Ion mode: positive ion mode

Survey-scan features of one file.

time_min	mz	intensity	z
16.80	624.648	2.6e1	-
16.80	569.587	1.7e1	-
16.80	528.547	1.5e1	-
16.80	265.972	1.4e1	-
16.80	250.189	1.3e1	-
16.81	580.593	4.5e1	-
16.81	273.173	3.7e1	-
16.81	610.613	3.7e1	-
16.81	593.584	3.3e1	-
16.81	522.508	2.7e1	-
16.81	546.511	1.9e1	-
16.81	722.618	1.0e1	-
16.81	468.457	5.6e0	-
16.82	582.603	4.5e1	-
16.82	678.682	3.0e1	-
16.82	538.172	2.4e1	-
16.82	506.478	1.5e1	-
16.83	660.645	3.7e1	-
16.83	702.693	3.0e1	-
16.83	631.601	2.9e1	-
16.83	534.506	2.2e1	-
16.83	611.633	1.8e1	-
16.83	157.088	9.6e0	-
16.84	590.576	4.2e1	-
16.84	664.679	3.6e1	-
16.84	553.559	2.6e1	-
16.84	406.331	2.4e1	-
16.84	575.532	2.2e1	-
16.84	601.547	2.2e1	-
16.84	684.639	1.9e1	-
16.84	544.494	1.6e1	-
16.84	928.243	5.7e0	-
16.84	540.545	3.8e1	-
16.84	590.564	3.7e1	-
16.84	686.657	2.5e1	-
16.84	675.639	1.9e1	-
16.84	510.495	1.9e1	-
16.84	716.702	1.8e1	-
16.84	730.726	1.5e1	-
16.84	694.742	1.3e1	-
16.84	465.414	7.1e0	-
16.85	592.601	4.5e1	-
16.85	596.613	4.1e1	-
16.85	539.534	2.0e1	-
16.85	508.483	1.7e1	-
16.85	514.526	1.5e1	-
16.85	715.209	1.1e1	-
16.86	554.570	3.7e1	-
16.86	568.580	3.6e1	-
16.86	586.537	2.0e1	-
16.86	670.650	1.6e1	-
16.86	124.092	1.4e1	-
16.87	636.646	4.6e1	-
16.87	662.659	3.8e1	-
16.87	579.569	3.3e1	-
16.87	524.539	2.8e1	-
16.87	548.516	2.8e1	-
16.87	149.028	2.6e1	-
16.87	661.628	2.5e1	-
16.87	710.665	2.1e1	-
16.87	693.722	1.9e1	-
16.87	558.515	1.8e1	-
16.87	518.482	1.7e1	-
16.87	625.662	1.6e1	-
16.87	226.958	1.3e1	-
16.88	618.602	4.6e1	-
16.88	538.535	4.2e1	-
16.88	576.549	4.1e1	-
16.88	616.579	3.5e1	-
16.89	605.588	3.1e1	-
16.89	692.713	2.3e1	-
16.89	217.109	2.2e1	-
16.89	171.150	1.0e1	-
16.89	741.723	7.2e0	-
16.90	619.597	2.8e1	-
16.90	611.631	2.3e1	-
16.90	520.487	2.1e1	-
16.90	643.606	1.9e1	-
16.90	707.689	1.5e1	-
16.90	504.448	8.1e0	-
16.90	610.643	3.4e1	-
16.90	642.602	2.6e1	-
16.90	551.530	2.5e1	-
16.90	591.571	2.5e1	-
16.90	443.354	2.2e1	-
16.91	564.551	4.6e1	-
16.91	545.491	1.8e1	-
16.91	482.470	1.6e1	-
16.91	331.222	1.4e1	-
16.92	662.674	4.0e1	-
16.92	644.612	3.5e1	-
16.92	674.666	3.2e1	-
16.92	609.618	3.1e1	-
16.92	577.552	3.0e1	-
16.92	536.516	3.0e1	-
16.92	690.683	2.8e1	-
16.92	508.496	2.4e1	-
16.92	560.531	2.4e1	-
16.92	615.553	2.3e1	-
16.92	716.721	2.2e1	-
16.92	699.657	1.6e1	-
16.92	507.479	1.5e1	-
16.92	729.727	7.1e0	-
16.93	562.537	3.2e1	-
16.93	656.613	2.9e1	-
16.93	629.581	2.5e1	-
16.93	589.549	2.1e1	-
16.93	599.546	1.9e1	-
16.93	542.564	1.7e1	-
16.93	229.151	1.5e1	-
16.93	226.966	1.1e1	-
16.93	124.089	9.1e0	-
16.94	617.585	3.3e1	-
16.94	621.632	2.7e1	-
16.94	562.527	2.6e1	-
16.94	157.084	1.2e1	-
16.94	500.509	8.3e0	-
16.95	568.590	4.1e1	-
16.95	677.657	2.6e1	-
16.95	672.639	2.3e1	-
16.95	586.541	2.3e1	-
16.95	537.526	2.0e1	-
16.95	534.506	1.8e1	-
16.95	738.677	1.1e1	-
16.95	595.608	3.3e1	-
16.95	670.629	1.8e1	-
16.95	525.534	1.4e1	-
16.96	103.963	1.6e1	-
16.96	158.965	1.3e1	-
16.97	632.621	4.5e1	-
16.97	582.610	3.4e1	-
16.97	567.562	2.6e1	-
16.98	553.543	2.1e1	-
16.98	340.912	1.9e1	-
16.98	558.503	1.7e1	-
17.00	376.321	1.5e1	-
17.01	630.590	3.1e1	-
17.01	674.648	2.5e1	-
17.01	399.315	2.4e1	-
17.02	568.577	3.8e1	-
17.02	635.640	3.4e1	-
17.02	414.283	1.9e1	-
17.02	713.703	9.1e0	-
17.03	689.667	2.1e1	-
17.03	542.571	1.7e1	-
17.03	111.020	1.5e1	-
17.04	563.541	3.2e1	-
17.04	680.701	2.8e1	-
17.04	532.513	1.8e1	-
17.04	304.985	1.6e1	-
17.04	271.190	1.0e1	-
17.05	648.658	4.4e1	-
17.05	590.568	4.3e1	-
17.05	551.549	3.5e1	-
17.05	601.549	2.7e1	-
17.05	561.506	2.6e1	-
17.05	526.551	1.9e1	-
17.05	215.135	1.8e1	-
17.06	678.690	4.1e1	-
17.06	182.198	3.9e1	-
17.06	391.294	3.6e1	-
17.06	665.665	2.7e1	-
17.06	493.455	1.3e1	-
17.06	529.454	1.1e1	-
17.06	686.653	4.5e1	-
17.06	646.635	4.5e1	-
17.06	273.178	3.9e1	-
17.06	663.667	2.8e1	-
17.06	103.961	2.0e1	-
17.06	543.489	1.4e1	-
17.06	149.028	1.2e1	-
17.07	619.593	3.8e1	-
17.07	702.682	3.6e1	-
17.07	105.960	1.0e1	-
17.08	591.566	4.5e1	-
17.08	538.544	4.2e1	-
17.08	602.561	3.6e1	-
17.08	615.562	3.3e1	-
17.08	217.110	2.8e1	-
17.08	766.712	1.5e1	-
17.08	575.416	1.3e1	-
17.09	621.609	4.5e1	-
17.10	579.573	4.6e1	-
17.10	577.549	3.8e1	-
17.10	524.526	3.5e1	-
17.10	544.496	2.2e1	-
17.10	687.466	2.1e1	-
17.10	112.111	6.3e0	-
17.11	567.567	4.3e1	-
17.11	718.703	2.9e1	-
17.11	560.521	2.5e1	-
17.11	736.552	1.9e1	-
17.11	613.549	1.7e1	-
17.12	547.505	3.2e1	-
17.12	551.537	3.0e1	-
17.12	513.534	1.5e1	-
17.12	674.655	4.5e1	-
17.12	638.655	4.2e1	-
17.12	413.281	3.8e1	-
17.12	533.492	2.2e1	-
17.12	587.523	2.0e1	-
17.12	259.158	1.2e1	-
17.12	472.502	7.1e0	-
17.13	645.609	3.2e1	-
17.13	684.219	3.0e1	-
17.13	746.711	1.7e1	-
17.13	712.208	9.5e0	-
17.14	658.642	4.5e1	-
17.14	742.722	2.0e1	-
17.14	484.491	1.9e1	-
17.14	136.026	1.0e1	-
17.15	688.674	3.9e1	-
17.15	496.484	2.5e1	-
17.15	511.513	2.0e1	-
17.16	631.600	4.1e1	-
17.16	574.542	3.6e1	-
17.16	487.380	3.6e1	-
17.16	512.525	3.3e1	-
17.16	226.958	2.9e1	-
17.16	614.589	2.6e1	-
17.16	557.484	2.2e1	-
17.16	467.438	1.0e1	-
17.17	609.622	4.2e1	-
17.17	670.632	3.5e1	-
17.17	572.524	3.4e1	-
17.17	601.549	2.6e1	-
17.17	508.475	2.3e1	-
17.17	685.215	2.2e1	-
17.17	483.470	1.3e1	-
17.17	516.453	1.3e1	-
17.17	633.626	4.1e1	-
17.17	637.642	3.3e1	-
17.17	526.449	3.0e1	-
17.17	400.332	1.4e1	-
17.17	556.480	1.0e1	-
17.18	524.521	4.4e1	-
17.18	534.499	3.3e1	-
17.18	553.556	2.9e1	-
17.18	571.474	2.0e1	-
17.18	340.359	1.4e1	-
17.18	149.031	1.3e1	-
17.19	656.608	3.2e1	-
17.19	549.529	3.0e1	-
17.19	129.994	2.2e1	-
17.19	697.666	1.9e1	-
17.20	623.628	4.0e1	-
17.20	537.526	3.2e1	-
17.20	643.596	2.9e1	-
17.21	602.568	4.4e1	-
17.21	603.570	3.7e1	-
17.21	657.609	3.0e1	-
17.21	575.540	2.9e1	-
17.21	584.631	2.3e1	-
17.21	102.096	2.0e1	-
17.22	565.559	4.2e1	-
17.22	103.960	3.0e1	-
17.22	679.715	2.1e1	-
17.23	581.585	3.5e1	-
17.23	730.706	2.8e1	-
17.23	149.935	7.1e0	-
17.23	536.519	3.7e1	-
17.23	603.561	3.5e1	-
17.23	226.955	3.4e1	-
17.23	534.511	3.4e1	-
17.23	539.543	3.2e1	-
17.23	525.519	2.5e1	-
17.23	671.625	2.4e1	-
17.23	673.661	2.3e1	-
17.23	326.885	1.1e1	-
17.24	567.575	3.9e1	-
17.24	524.516	3.5e1	-
17.24	510.508	3.3e1	-
17.24	265.976	3.2e1	-
17.24	718.721	2.8e1	-
17.24	583.612	2.5e1	-
17.24	359.244	1.3e1	-
17.25	644.611	4.0e1	-
17.25	443.336	3.4e1	-
17.26	531.389	3.5e1	-
17.26	589.545	3.4e1	-
17.26	689.666	3.0e1	-
17.26	571.481	2.7e1	-
17.26	546.493	2.6e1	-
17.26	521.487	2.0e1	-
17.26	103.133	6.1e0	-
17.27	621.623	4.4e1	-
17.27	579.571	3.9e1	-
17.27	670.623	3.3e1	-
17.27	687.667	2.4e1	-
17.27	726.698	2.0e1	-
17.27	124.094	1.0e1	-
17.28	555.559	2.4e1	-
17.28	498.518	2.1e1	-
17.28	663.654	3.7e1	-
17.28	661.657	3.2e1	-
17.28	570.479	3.2e1	-
17.28	541.557	2.8e1	-
17.28	587.540	2.6e1	-
17.28	710.689	1.9e1	-
17.28	762.769	1.8e1	-
17.29	443.344	3.8e1	-
17.29	605.582	3.8e1	-
17.29	716.699	3.0e1	-
17.29	629.569	2.8e1	-
17.29	508.494	2.6e1	-
17.29	158.972	2.2e1	-
17.29	742.703	1.8e1	-
17.29	484.489	1.7e1	-
17.29	449.386	6.1e0	-
17.30	591.572	4.5e1	-
17.30	666.672	4.4e1	-
17.30	628.580	3.9e1	-
17.30	700.662	2.9e1	-
17.30	102.096	1.8e1	-
17.30	491.434	1.1e1	-
17.31	627.562	2.5e1	-
17.31	575.409	2.0e1	-
17.32	623.625	4.5e1	-
17.32	589.553	3.8e1	-
17.32	549.509	3.0e1	-
17.32	111.021	1.4e1	-
17.33	487.369	2.9e1	-
17.33	639.557	2.5e1	-
17.33	673.643	2.3e1	-
17.33	509.490	1.4e1	-
17.34	588.559	4.0e1	-
17.34	702.687	3.7e1	-
17.34	551.526	2.9e1	-
17.34	532.495	2.4e1	-
17.34	572.537	2.3e1	-
17.34	656.610	3.3e1	-
17.34	587.528	2.7e1	-
17.34	355.288	2.3e1	-
17.35	576.560	4.5e1	-
17.35	526.542	4.2e1	1
17.35	609.614	3.6e1	-
17.35	730.714	3.3e1	-
17.35	705.679	2.9e1	-
17.35	511.504	1.7e1	-
17.35	542.572	1.6e1	-
17.35	755.727	7.1e0	-
17.36	694.672	4.4e1	-
17.36	693.695	2.5e1	-
17.36	217.112	2.4e1	-
17.36	526.432	2.3e1	-
17.36	715.205	1.1e1	-
17.37	522.505	3.4e1	-
17.38	652.674	4.4e1	-
17.38	645.601	3.7e1	-
17.38	740.695	2.5e1	-
17.38	598.516	2.3e1	-
17.38	496.487	2.1e1	-
17.38	724.680	1.9e1	-
17.38	721.672	1.9e1	-
17.38	663.489	1.9e1	-
17.38	717.683	1.9e1	-
17.38	715.671	1.5e1	-
17.38	476.426	9.1e0	-
17.39	600.557	3.6e1	-
17.39	574.533	3.3e1	-
17.39	629.574	3.0e1	-
17.39	626.660	2.3e1	-
17.39	129.992	2.1e1	-
17.39	571.500	2.0e1	-
17.39	821.565	9.4e0	-
17.39	603.569	3.9e1	-
17.39	575.531	3.8e1	-
17.39	510.516	2.9e1	-
17.39	671.632	2.7e1	-
17.39	493.453	1.4e1	-
17.40	672.636	4.1e1	-
17.40	661.651	3.7e1	-
17.40	229.154	1.6e1	-
17.40	713.670	1.3e1	-
17.41	649.651	3.9e1	-
17.41	706.719	3.1e1	-
17.41	659.629	2.9e1	-
17.42	226.963	3.4e1	-
17.42	598.635	2.5e1	-
17.42	719.717	1.7e1	-
17.42	729.730	1.5e1	-
17.42	465.422	1.2e1	-
17.43	637.661	3.1e1	-
17.43	555.577	2.3e1	-
17.44	704.699	3.3e1	-
17.44	103.963	2.1e1	-
17.44	511.524	2.0e1	-
17.45	633.612	4.4e1	-
17.45	602.562	4.4e1	-
17.45	510.506	3.5e1	-
17.45	668.615	2.3e1	-
17.45	215.131	2.0e1	-
17.45	782.764	1.3e1	-
17.45	105.958	1.2e1	-
17.45	484.500	2.0e1	-
17.46	599.537	3.0e1	-
17.46	587.544	2.9e1	-
17.46	668.722	2.5e1	-
17.46	532.479	2.4e1	-
17.46	339.350	2.0e1	-
